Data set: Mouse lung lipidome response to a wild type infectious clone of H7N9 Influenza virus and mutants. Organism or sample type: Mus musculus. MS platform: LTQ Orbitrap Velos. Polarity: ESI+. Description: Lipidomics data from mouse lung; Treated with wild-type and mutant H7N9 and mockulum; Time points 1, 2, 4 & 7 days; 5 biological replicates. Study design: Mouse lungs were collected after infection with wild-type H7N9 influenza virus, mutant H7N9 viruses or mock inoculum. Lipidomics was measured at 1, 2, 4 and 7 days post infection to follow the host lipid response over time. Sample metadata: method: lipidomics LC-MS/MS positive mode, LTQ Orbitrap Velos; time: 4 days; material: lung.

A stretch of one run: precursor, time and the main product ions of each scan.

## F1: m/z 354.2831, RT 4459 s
{"peakList": [[103.065, 100], [175.040, 72], [337.248, 29]]}

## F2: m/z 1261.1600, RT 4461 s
{"peakList": [[333.304, 4], [813.905, 3], [884.118, 3], [914.248, 6], [1008.479, 5], [1045.752, 3], [1076.409, 7], [1082.832, 5], [1129.068, 5], [1201.293, 5], [1204.390, 3], [1217.482, 5], [1218.460, 5], [1225.139, 7], [1226.347, 9], [1229.449, 7], [1232.182, 7], [1243.156, 100], [1244.455, 16]]}

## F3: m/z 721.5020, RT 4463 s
{"peakList": [[100.112, 8], [104.107, 4], [117.110, 3], [184.072, 100], [185.076, 18], [398.075, 3], [428.071, 3], [430.856, 4], [548.856, 3], [570.978, 3]]}

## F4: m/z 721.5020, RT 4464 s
{"peakList": [[184.076, 27], [343.276, 5], [391.362, 5], [415.353, 6], [465.549, 5], [475.400, 5], [479.487, 6], [547.541, 6], [551.382, 7], [578.637, 7], [589.493, 5], [591.381, 13], [604.435, 5], [645.728, 7], [647.550, 9], [661.482, 55], [662.591, 8], [663.520, 8], [664.635, 5], [665.457, 7], [676.664, 6], [679.243, 6], [685.706, 12], [687.091, 11], [691.573, 5], [703.006, 17], [703.671, 100], [704.800, 40]]}

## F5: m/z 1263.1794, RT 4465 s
{"peakList": [[415.476, 4], [441.479, 3], [449.479, 4], [463.420, 4], [477.544, 4], [489.528, 4], [531.718, 3], [543.715, 3], [545.587, 5], [571.733, 4], [613.598, 5], [615.848, 3], [625.921, 3], [695.696, 3], [735.733, 3], [749.742, 7], [755.796, 5], [761.782, 3], [817.944, 7], [821.798, 3], [885.981, 4], [918.024, 4], [1090.045, 5], [1245.706, 4], [1246.381, 100]]}

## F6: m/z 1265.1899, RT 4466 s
{"peakList": [[381.376, 4], [407.469, 3], [409.477, 5], [410.395, 5], [422.519, 6], [425.450, 3], [551.728, 4], [647.728, 4], [682.905, 4], [751.853, 5], [818.533, 6], [819.763, 4], [844.284, 4], [905.905, 3], [955.349, 5], [1024.168, 4], [1030.142, 3], [1056.063, 4], [1124.454, 4], [1166.158, 3], [1178.255, 3], [1205.384, 3], [1206.531, 3], [1229.185, 9], [1246.382, 4], [1247.469, 14], [1248.281, 100]]}

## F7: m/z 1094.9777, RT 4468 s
{"peakList": [[701.649, 5], [773.958, 14], [797.797, 5], [808.058, 7], [820.704, 4], [827.818, 4], [839.908, 4], [995.775, 5], [1006.937, 8], [1022.907, 4], [1035.172, 18], [1036.027, 11], [1038.132, 5], [1039.234, 4], [1049.143, 14], [1049.999, 5], [1051.093, 5], [1052.174, 4], [1053.443, 6], [1057.609, 4], [1059.257, 12], [1060.030, 6], [1060.996, 6], [1062.552, 4], [1067.295, 6], [1076.519, 31], [1077.216, 100], [1078.117, 29]]}

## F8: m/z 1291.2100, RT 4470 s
{"peakList": [[405.110, 4], [534.853, 4], [735.658, 5], [785.206, 5], [851.852, 4], [951.130, 4], [965.026, 8], [1018.833, 4], [1024.197, 5], [1032.018, 4], [1062.301, 4], [1067.039, 4], [1131.045, 5], [1149.464, 6], [1159.149, 6], [1172.353, 7], [1203.561, 10], [1229.833, 8], [1231.282, 29], [1232.394, 15], [1238.216, 4], [1247.413, 10], [1249.541, 4], [1259.362, 10], [1263.423, 5], [1272.446, 19], [1273.414, 100], [1274.418, 9]]}

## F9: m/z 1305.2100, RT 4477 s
{"peakList": [[768.885, 4], [778.805, 6], [837.758, 6], [943.909, 5], [961.652, 4], [967.912, 5], [990.328, 4], [1019.906, 5], [1045.307, 4], [1130.905, 5], [1142.752, 4], [1161.199, 6], [1163.495, 4], [1189.792, 8], [1235.973, 5], [1243.357, 4], [1245.244, 8], [1247.194, 6], [1248.006, 4], [1249.560, 4], [1258.513, 4], [1259.718, 11], [1269.475, 11], [1270.330, 7], [1286.555, 17], [1287.516, 100], [1288.323, 11], [1289.360, 6]]}

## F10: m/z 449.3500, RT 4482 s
{"peakList": [[85.104, 25], [99.037, 23], [101.138, 4], [141.094, 83], [142.103, 67], [143.100, 19], [148.985, 7], [150.002, 5], [167.025, 3], [205.121, 4], [277.278, 3], [289.146, 40], [290.136, 97], [291.171, 100], [307.269, 10], [308.149, 25], [309.229, 39], [319.056, 4], [361.332, 4], [389.205, 15], [391.311, 9], [403.400, 5], [404.207, 4], [413.393, 10], [430.423, 8], [431.358, 66], [432.423, 7], [433.151, 7]]}

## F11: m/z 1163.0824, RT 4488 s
{"peakList": [[861.904, 100], [889.937, 84], [918.021, 9], [1145.406, 3]]}

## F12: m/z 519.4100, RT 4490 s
{"peakList": [[137.047, 4], [151.059, 4], [253.191, 4], [255.202, 4], [267.207, 4], [375.384, 5], [389.306, 6], [407.330, 3], [419.351, 6], [420.309, 12], [431.340, 4], [441.366, 5], [443.298, 4], [445.336, 4], [455.347, 4], [459.418, 16], [460.427, 8], [461.392, 13], [462.425, 5], [473.444, 7], [474.305, 11], [477.449, 5], [483.373, 14], [484.335, 6], [500.843, 16], [501.481, 100], [502.441, 18], [503.181, 10]]}

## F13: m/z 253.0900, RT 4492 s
{"peakList": [[123.061, 5], [151.068, 4], [168.937, 8], [175.136, 4], [193.056, 14], [195.056, 12], [197.206, 6], [207.215, 5], [211.010, 100], [217.196, 15], [235.205, 63]]}

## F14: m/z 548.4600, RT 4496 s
{"peakList": [[211.212, 4], [225.080, 3], [305.163, 9], [306.158, 8], [373.290, 3], [418.401, 5], [448.452, 12], [449.395, 36], [461.441, 5], [475.430, 9], [485.373, 5], [488.393, 9], [489.446, 4], [490.493, 15], [491.383, 11], [493.450, 9], [495.375, 5], [502.556, 3], [503.471, 8], [505.882, 3], [512.562, 8], [513.531, 4], [514.486, 5], [529.548, 7], [530.518, 100], [531.454, 39], [532.181, 4], [539.368, 4]]}

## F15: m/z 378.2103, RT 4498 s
{"peakList": [[96.977, 10], [99.021, 13], [101.078, 8], [109.105, 8], [111.055, 9], [113.144, 7], [115.048, 14], [123.112, 9], [125.127, 6], [141.157, 6], [157.098, 7], [195.097, 11], [196.141, 6], [248.157, 8], [265.191, 6], [279.214, 6], [297.185, 6], [304.216, 7], [315.242, 11], [318.072, 18], [332.128, 7], [333.165, 6], [336.256, 6], [342.322, 8], [343.170, 11], [359.384, 15], [360.242, 100], [361.149, 55]]}

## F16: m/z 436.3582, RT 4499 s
{"peakList": [[100.107, 45], [376.325, 3], [391.249, 100], [418.361, 20], [419.304, 7]]}

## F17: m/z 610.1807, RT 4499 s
{"peakList": [[100.112, 6], [149.044, 18], [167.054, 3], [221.083, 29], [239.094, 13], [266.998, 4], [281.050, 15], [283.262, 5], [285.008, 30], [299.060, 20], [344.976, 4], [355.069, 100], [400.983, 12], [415.035, 9], [418.994, 7]]}

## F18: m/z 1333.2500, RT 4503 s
{"peakList": [[654.628, 4], [818.819, 4], [955.080, 4], [956.048, 6], [1098.242, 4], [1160.324, 4], [1166.399, 5], [1289.550, 4], [1314.470, 14], [1315.377, 32], [1316.300, 100]]}

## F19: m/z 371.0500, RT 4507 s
{"peakList": [[106.053, 4], [129.005, 15], [135.051, 3], [146.981, 14], [161.112, 6], [195.040, 20], [203.072, 4], [241.061, 15], [244.272, 6], [258.274, 5], [259.129, 48], [260.159, 6], [268.989, 3], [274.312, 3], [286.999, 4], [295.014, 9], [311.024, 11], [313.185, 4], [325.275, 3], [329.000, 100], [352.227, 14], [353.142, 38], [354.206, 5], [355.088, 23]]}

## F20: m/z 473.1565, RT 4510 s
{"peakList": [[100.112, 4], [103.075, 6], [116.968, 19], [195.035, 100], [237.082, 36], [361.155, 5], [417.219, 8]]}

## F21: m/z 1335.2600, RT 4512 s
{"peakList": [[413.349, 5], [491.455, 5], [559.649, 6], [635.119, 5], [647.769, 7], [708.662, 6], [907.059, 6], [941.992, 6], [961.917, 7], [994.063, 7], [1058.122, 9], [1093.243, 8], [1150.156, 5], [1203.133, 5], [1221.239, 15], [1236.298, 6], [1247.225, 7], [1264.013, 7], [1273.513, 10], [1275.373, 23], [1282.303, 15], [1289.412, 6], [1299.274, 7], [1305.313, 6], [1316.467, 22], [1317.474, 65], [1318.463, 100], [1319.161, 5]]}

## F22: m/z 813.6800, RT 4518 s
{"peakList": [[183.995, 100], [475.556, 3], [628.579, 18], [794.768, 4], [795.835, 39], [796.749, 5]]}

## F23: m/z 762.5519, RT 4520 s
{"peakList": [[184.010, 36], [577.649, 5], [607.465, 12], [663.464, 100], [664.143, 3], [743.919, 4], [744.807, 17], [745.873, 6]]}

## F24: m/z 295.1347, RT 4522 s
{"peakList": [[123.116, 8], [137.077, 7], [139.021, 3], [149.121, 6], [151.076, 3], [157.122, 4], [159.052, 5], [165.185, 3], [207.149, 7], [219.200, 4], [221.125, 5], [235.123, 13], [237.049, 44], [238.068, 5], [249.235, 9], [253.065, 9], [259.162, 13], [267.242, 5], [276.245, 3], [277.176, 100], [278.131, 12]]}

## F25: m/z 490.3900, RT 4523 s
{"peakList": [[113.130, 5], [123.023, 6], [149.056, 4], [263.199, 4], [289.346, 5], [307.238, 8], [355.216, 6], [360.373, 4], [373.212, 6], [391.211, 99], [395.377, 8], [403.331, 5], [409.331, 5], [427.347, 7], [430.344, 20], [431.404, 11], [432.316, 8], [433.414, 5], [434.417, 6], [444.368, 6], [445.327, 50], [446.411, 5], [454.295, 8], [455.249, 14], [471.502, 10], [472.464, 100], [473.398, 57], [481.457, 11]]}

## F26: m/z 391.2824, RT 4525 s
{"peakList": [[113.095, 32], [148.986, 95], [166.986, 23], [260.976, 20], [279.088, 100], [373.289, 13]]}

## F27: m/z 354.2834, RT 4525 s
{"peakList": [[103.075, 100], [175.080, 72], [336.387, 8], [337.268, 28]]}

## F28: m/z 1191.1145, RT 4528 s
{"peakList": [[889.898, 100], [917.912, 33], [1172.494, 4], [1173.255, 4]]}

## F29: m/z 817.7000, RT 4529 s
{"peakList": [[183.996, 100], [185.025, 18], [186.068, 4], [632.643, 3], [757.792, 4], [781.827, 4], [798.914, 8], [799.789, 38], [800.736, 6]]}

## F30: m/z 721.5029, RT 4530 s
{"peakList": [[184.013, 42], [185.055, 9], [253.173, 7], [385.293, 10], [451.376, 7], [459.333, 8], [485.315, 7], [503.564, 8], [513.472, 7], [547.611, 7], [578.676, 13], [580.238, 7], [591.438, 17], [609.512, 7], [622.570, 8], [623.573, 23], [633.458, 8], [647.467, 13], [659.737, 7], [661.463, 63], [663.374, 22], [665.600, 12], [675.934, 16], [676.746, 11], [685.519, 7], [703.050, 20], [703.674, 100], [704.613, 18]]}

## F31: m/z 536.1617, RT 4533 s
{"peakList": [[100.112, 16], [147.065, 3], [149.044, 59], [167.055, 12], [221.083, 12], [223.063, 10], [225.042, 3], [239.094, 5], [281.050, 74], [299.060, 100], [326.963, 6], [341.016, 11], [344.975, 23], [359.027, 17], [415.035, 45], [417.855, 4], [476.870, 4]]}

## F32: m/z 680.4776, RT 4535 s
{"peakList": [[94.870, 5], [100.112, 100], [133.968, 5], [321.980, 6], [359.391, 5], [442.043, 6], [471.344, 8], [475.377, 5], [487.542, 5], [494.253, 19], [496.264, 11], [497.374, 6], [512.263, 10], [549.308, 26], [550.313, 93], [568.320, 8], [605.371, 10], [606.376, 80], [626.097, 6], [662.440, 21]]}

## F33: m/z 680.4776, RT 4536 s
{"peakList": [[563.617, 4], [568.469, 5], [581.616, 4], [606.463, 5], [608.505, 4], [620.546, 4], [622.490, 6], [623.429, 6], [624.427, 32], [644.637, 4], [645.631, 6], [662.498, 100], [663.463, 30]]}

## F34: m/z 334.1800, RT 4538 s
{"peakList": [[99.079, 13], [109.026, 27], [111.093, 21], [113.093, 34], [115.096, 39], [123.051, 34], [131.017, 14], [139.068, 9], [141.121, 12], [149.009, 20], [155.097, 13], [157.116, 11], [167.139, 17], [169.158, 27], [171.053, 50], [187.163, 15], [204.123, 12], [243.168, 10], [257.210, 10], [260.276, 9], [271.108, 16], [274.237, 32], [276.089, 16], [289.175, 18], [299.211, 38], [306.307, 11], [316.341, 100], [317.173, 86]]}

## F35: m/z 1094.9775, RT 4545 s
{"peakList": [[381.259, 4], [387.438, 4], [464.094, 5], [537.563, 16], [617.815, 4], [631.630, 8], [657.555, 4], [690.532, 4], [793.780, 34], [794.569, 8], [821.837, 19], [831.603, 4], [909.206, 4], [927.929, 6], [932.613, 5], [965.133, 5], [981.661, 8], [1035.115, 9], [1035.874, 7], [1038.386, 8], [1049.076, 8], [1051.086, 8], [1058.700, 6], [1060.246, 6], [1076.365, 12], [1077.236, 71], [1078.094, 100], [1079.347, 5]]}

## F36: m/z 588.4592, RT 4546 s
{"peakList": [[142.114, 28], [163.102, 4], [279.188, 6], [307.263, 5], [355.213, 6], [393.178, 5], [447.377, 8], [458.406, 6], [461.564, 5], [471.396, 7], [475.308, 5], [489.430, 6], [500.301, 5], [501.562, 5], [507.390, 8], [512.328, 13], [525.305, 12], [528.414, 21], [530.487, 10], [543.451, 13], [552.560, 10], [553.473, 12], [554.473, 5], [560.569, 5], [569.499, 4], [570.486, 100], [571.410, 48], [579.575, 6]]}

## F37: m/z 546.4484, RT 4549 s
{"peakList": [[447.343, 100], [485.963, 4], [527.838, 3], [528.568, 12], [529.402, 14]]}

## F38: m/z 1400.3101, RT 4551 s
{"peakList": [[441.423, 7], [483.569, 6], [580.566, 6], [589.533, 6], [592.764, 9], [603.582, 7], [746.745, 6], [749.808, 10], [886.853, 7], [899.045, 6], [930.036, 11], [1037.482, 8], [1148.150, 6], [1214.557, 9], [1244.536, 8], [1301.720, 6], [1326.140, 8], [1337.381, 11], [1338.624, 12], [1341.227, 9], [1346.487, 9], [1354.481, 7], [1355.543, 7], [1356.411, 6], [1357.393, 7], [1382.480, 63], [1383.552, 100], [1384.631, 8]]}

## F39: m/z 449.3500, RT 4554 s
{"peakList": [[99.097, 24], [100.096, 12], [123.107, 4], [141.099, 89], [142.086, 60], [143.094, 20], [148.980, 6], [150.050, 6], [151.009, 4], [289.118, 33], [290.149, 89], [291.141, 100], [307.180, 14], [308.173, 33], [309.135, 35], [319.258, 5], [361.334, 4], [389.316, 11], [391.281, 7], [392.479, 4], [403.367, 9], [407.414, 4], [413.418, 11], [421.384, 3], [430.441, 6], [431.370, 68], [432.326, 9], [433.191, 9]]}

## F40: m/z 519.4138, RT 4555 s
{"peakList": [[137.053, 3], [151.147, 3], [253.163, 3], [255.194, 4], [327.231, 3], [349.342, 3], [387.294, 7], [389.387, 3], [417.301, 3], [419.467, 3], [420.305, 8], [443.370, 5], [445.294, 5], [456.424, 3], [459.320, 9], [461.416, 13], [462.450, 5], [473.456, 9], [474.431, 10], [475.474, 4], [477.465, 4], [483.409, 10], [484.455, 3], [487.333, 3], [501.359, 100], [502.336, 19], [503.226, 9], [504.061, 3]]}

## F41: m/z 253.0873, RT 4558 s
{"peakList": [[169.000, 7], [193.039, 12], [195.029, 16], [197.187, 3], [207.155, 6], [211.021, 100], [217.157, 11], [235.170, 46], [236.116, 4]]}

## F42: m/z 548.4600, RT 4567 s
{"peakList": [[100.112, 100], [101.115, 9], [123.080, 4], [123.116, 3], [305.135, 5]]}

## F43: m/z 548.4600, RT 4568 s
{"peakList": [[305.206, 9], [306.195, 17], [413.364, 5], [417.387, 6], [418.403, 15], [436.264, 4], [448.314, 26], [449.353, 50], [460.432, 7], [461.465, 6], [467.392, 5], [474.541, 5], [475.445, 16], [485.421, 6], [486.567, 6], [488.399, 20], [489.361, 5], [490.338, 8], [491.456, 5], [493.347, 14], [495.344, 5], [502.462, 5], [503.439, 14], [512.544, 17], [513.495, 7], [529.761, 19], [530.505, 100], [531.388, 43]]}

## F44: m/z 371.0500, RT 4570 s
{"peakList": [[100.099, 6], [106.043, 6], [110.987, 5], [129.030, 23], [147.020, 19], [194.965, 22], [237.131, 4], [241.100, 19], [255.027, 3], [259.160, 67], [268.313, 6], [269.098, 4], [283.196, 3], [294.967, 14], [310.872, 17], [325.313, 5], [328.218, 3], [328.993, 100], [352.241, 18], [353.136, 45], [354.149, 7], [355.055, 33]]}

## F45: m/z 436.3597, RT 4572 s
{"peakList": [[100.089, 65], [322.937, 3], [324.975, 3], [337.300, 3], [376.256, 3], [391.235, 100], [391.990, 3], [417.451, 4], [418.350, 24], [419.353, 10]]}

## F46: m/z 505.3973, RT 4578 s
{"peakList": [[169.092, 5], [195.128, 6], [228.980, 4], [239.251, 5], [268.189, 4], [269.323, 4], [295.327, 5], [335.221, 7], [347.234, 8], [359.245, 4], [407.112, 4], [424.317, 4], [429.428, 11], [431.205, 6], [435.373, 4], [445.341, 26], [447.319, 15], [448.252, 5], [458.744, 4], [459.472, 10], [460.496, 21], [462.512, 6], [469.482, 18], [470.324, 5], [473.426, 4], [487.459, 100], [488.445, 17], [496.856, 6]]}

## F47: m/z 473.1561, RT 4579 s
{"peakList": [[100.111, 4], [103.075, 7], [116.968, 19], [195.035, 100], [237.082, 36], [361.156, 4], [417.218, 8]]}

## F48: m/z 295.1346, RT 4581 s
{"peakList": [[123.084, 8], [135.139, 4], [137.042, 6], [149.093, 14], [151.009, 4], [157.045, 3], [159.139, 3], [165.070, 4], [177.129, 3], [179.145, 4], [183.097, 3], [193.112, 3], [195.162, 3], [207.066, 5], [219.122, 4], [221.097, 5], [235.059, 12], [237.031, 78], [249.098, 10], [253.164, 8], [259.223, 11], [263.191, 4], [267.229, 5], [277.151, 100], [278.149, 7]]}

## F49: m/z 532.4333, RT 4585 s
{"peakList": [[403.301, 4], [433.350, 34], [458.356, 6], [472.483, 10], [474.438, 9], [487.430, 7], [489.534, 3], [496.368, 4], [497.392, 8], [514.404, 52], [515.367, 100], [516.305, 6]]}

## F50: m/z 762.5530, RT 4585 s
{"peakList": [[100.112, 78], [184.072, 100], [185.076, 3], [495.263, 6], [551.326, 11], [607.388, 8]]}

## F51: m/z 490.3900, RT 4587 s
{"peakList": [[123.044, 7], [141.093, 4], [191.039, 4], [290.310, 4], [295.212, 3], [307.197, 6], [336.370, 4], [360.245, 4], [373.281, 6], [378.340, 4], [391.277, 100], [402.275, 7], [403.107, 4], [416.347, 5], [427.366, 11], [428.188, 5], [430.454, 11], [431.280, 4], [432.296, 9], [439.489, 5], [444.503, 7], [445.325, 52], [446.325, 5], [454.473, 11], [455.348, 14], [471.740, 11], [472.387, 75], [473.407, 41]]}
